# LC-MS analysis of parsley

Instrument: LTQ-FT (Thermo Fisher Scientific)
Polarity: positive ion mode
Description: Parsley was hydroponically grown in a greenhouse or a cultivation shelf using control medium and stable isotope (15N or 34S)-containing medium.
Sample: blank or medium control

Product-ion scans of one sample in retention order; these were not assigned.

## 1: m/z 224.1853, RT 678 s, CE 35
• 177.897 <634>
• 182.857 <6908>
• 200.934 <477>
• 204.092 <401>
• 205.910 <493>
• 207.062 <9999>
• 208.033 <3252>

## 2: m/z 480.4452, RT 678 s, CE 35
• 198.175 <2790>
• 209.133 <2110>
• 416.833 <5375>
• 417.726 <1841>
• 433.896 <2949>
• 435.440 <2922>
• 438.991 <9999>
• 439.819 <3628>
• 450.959 <1267>
• 461.514 <3103>
• 462.842 <2678>
• 464.789 <1969>

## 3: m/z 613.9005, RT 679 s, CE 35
• 269.223 <2885>
• 304.041 <2346>
• 358.198 <2129>
• 418.154 <2218>
• 551.445 <9999>
• 577.864 <5795>
• 596.764 <4975>
• 597.423 <2015>
• 599.127 <1675>

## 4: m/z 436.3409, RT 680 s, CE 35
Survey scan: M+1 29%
• 279.010 <442>
• 390.950 <9999>

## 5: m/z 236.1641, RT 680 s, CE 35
• 151.072 <843>
• 166.030 <9999>

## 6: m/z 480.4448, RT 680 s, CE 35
• 306.169 <1451>
• 318.386 <5810>
• 334.152 <4548>
• 351.077 <1601>
• 373.337 <2678>
• 421.928 <1814>
• 423.905 <3432>
• 434.399 <3442>
• 439.385 <4865>
• 445.105 <2558>
• 455.127 <2783>
• 461.852 <1609>
• 462.963 <9999>

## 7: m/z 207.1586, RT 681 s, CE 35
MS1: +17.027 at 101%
• 88.966 <2261>
• 132.924 <5131>
• 144.981 <2614>
• 150.964 <9999>
• 189.026 <1219>

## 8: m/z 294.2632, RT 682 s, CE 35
• 249.072 <9999>
• 252.862 <445>
• 275.855 <452>

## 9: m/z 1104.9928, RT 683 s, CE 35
• 1085.626 <9999>

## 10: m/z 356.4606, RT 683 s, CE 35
• 226.976 <1312>
• 240.169 <1356>
• 258.054 <1351>
• 267.946 <988>
• 270.152 <1225>
• 284.214 <1516>
• 284.974 <1482>
• 297.027 <1974>
• 311.058 <1645>
• 314.949 <4846>
• 329.115 <1927>
• 332.862 <2136>
• 338.262 <9999>
• 339.143 <6645>

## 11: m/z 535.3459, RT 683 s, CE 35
• 265.136 <424>
• 267.127 <1313>
• 281.053 <6308>
• 516.942 <417>
• 519.288 <9999>

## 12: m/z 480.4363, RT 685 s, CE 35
• 241.908 <1791>
• 321.113 <1514>
• 341.792 <2619>
• 367.228 <2029>
• 373.078 <3525>
• 384.006 <9999>
• 399.771 <1551>
• 434.118 <1433>
• 452.313 <1789>
• 461.792 <3567>
• 462.705 <1310>

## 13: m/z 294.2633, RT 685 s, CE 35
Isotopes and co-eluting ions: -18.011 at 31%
• 249.142 <9999>
• 252.940 <627>
• 276.072 <418>

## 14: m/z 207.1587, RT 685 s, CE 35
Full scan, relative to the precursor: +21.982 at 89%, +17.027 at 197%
• 89.033 <2585>
• 107.084 <514>
• 133.042 <6254>
• 145.052 <3440>
• 151.016 <9999>
• 160.965 <441>
• 189.181 <1406>

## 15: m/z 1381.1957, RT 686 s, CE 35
• 1337.176 <9999>

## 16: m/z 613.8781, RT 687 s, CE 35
• 358.054 <2167>
• 359.243 <3418>
• 459.077 <1549>
• 595.755 <9999>
• 597.360 <2585>
• 598.806 <6928>

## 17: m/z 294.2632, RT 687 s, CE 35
• 249.207 <9999>
• 253.000 <525>
• 275.944 <548>

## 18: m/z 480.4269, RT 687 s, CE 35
• 195.126 <2467>
• 391.741 <2119>
• 420.739 <9999>
• 424.096 <6498>
• 436.873 <9604>
• 439.072 <1653>
• 456.504 <3718>
• 461.987 <2688>

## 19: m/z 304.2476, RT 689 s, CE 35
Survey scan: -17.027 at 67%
• 199.138 <964>
• 258.150 <921>
• 258.930 <536>
• 262.871 <2427>
• 285.248 <621>
• 286.142 <2494>
• 286.826 <9999>

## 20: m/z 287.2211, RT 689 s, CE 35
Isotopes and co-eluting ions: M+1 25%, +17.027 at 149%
• 124.951 <1083>
• 149.116 <1160>
• 171.079 <712>
• 174.992 <3872>
• 198.847 <1539>
• 222.885 <1122>
• 225.028 <5244>
• 231.254 <1265>
• 241.074 <1784>
• 242.167 <966>
• 247.129 <840>
• 259.124 <1294>
• 264.861 <892>
• 269.228 <9999>

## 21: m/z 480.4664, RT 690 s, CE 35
• 237.220 <4699>
• 267.708 <2088>
• 370.847 <2668>
• 381.889 <3742>
• 392.225 <2475>
• 394.713 <1706>
• 406.929 <2298>
• 433.754 <8354>
• 438.785 <6674>
• 461.734 <3984>
• 462.989 <9999>
• 465.377 <3999>

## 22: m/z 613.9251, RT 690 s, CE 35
• 357.989 <7353>
• 551.887 <7861>
• 568.003 <9999>

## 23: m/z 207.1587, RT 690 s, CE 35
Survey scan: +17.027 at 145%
• 89.025 <1944>
• 133.047 <5190>
• 145.062 <2661>
• 151.020 <9999>
• 160.992 <420>
• 189.077 <1172>
• 190.924 <478>

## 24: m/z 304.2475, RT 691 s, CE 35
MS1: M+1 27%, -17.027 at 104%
• 199.068 <9999>
• 202.084 <809>
• 216.154 <597>
• 224.021 <482>
• 227.808 <1195>
• 231.744 <632>
• 244.136 <1743>
• 256.931 <657>
• 259.012 <2834>
• 262.981 <8676>
• 268.102 <528>
• 274.968 <560>
• 288.971 <1050>
• 289.992 <878>

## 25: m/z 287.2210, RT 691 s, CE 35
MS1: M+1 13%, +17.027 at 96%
• 111.006 <1952>
• 125.011 <2323>
• 174.911 <3008>
• 177.034 <2522>
• 187.022 <3010>
• 189.130 <1863>
• 199.048 <4253>
• 213.130 <4653>
• 223.149 <2340>
• 225.088 <1858>
• 227.005 <1822>
• 251.063 <2416>
• 269.220 <9999>
• 270.001 <2754>

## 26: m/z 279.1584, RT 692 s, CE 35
• 148.957 <2839>
• 166.894 <576>
• 204.826 <9999>
• 261.219 <939>

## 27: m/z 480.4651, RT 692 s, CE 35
• 336.665 <2422>
• 348.230 <3869>
• 390.777 <9999>
• 392.929 <2903>
• 405.886 <3781>
• 423.148 <4511>
• 435.189 <2900>
• 435.858 <2661>
• 438.811 <2900>

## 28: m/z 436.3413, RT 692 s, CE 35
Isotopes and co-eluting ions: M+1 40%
• 260.196 <430>
• 391.260 <2110>
• 392.162 <9999>
• 396.673 <443>
• 414.680 <533>
• 418.835 <784>

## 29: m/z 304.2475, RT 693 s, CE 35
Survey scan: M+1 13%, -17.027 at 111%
• 199.209 <778>
• 262.892 <1180>
• 286.712 <9999>

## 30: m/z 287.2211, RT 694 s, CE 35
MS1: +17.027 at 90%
• 149.129 <2580>
• 161.029 <2632>
• 162.941 <2802>
• 174.985 <7382>
• 187.103 <3008>
• 198.979 <5180>
• 213.171 <2810>
• 222.916 <5517>
• 224.888 <9999>
• 231.282 <3711>
• 245.158 <4025>
• 245.853 <2685>
• 250.946 <4287>
• 271.113 <2973>
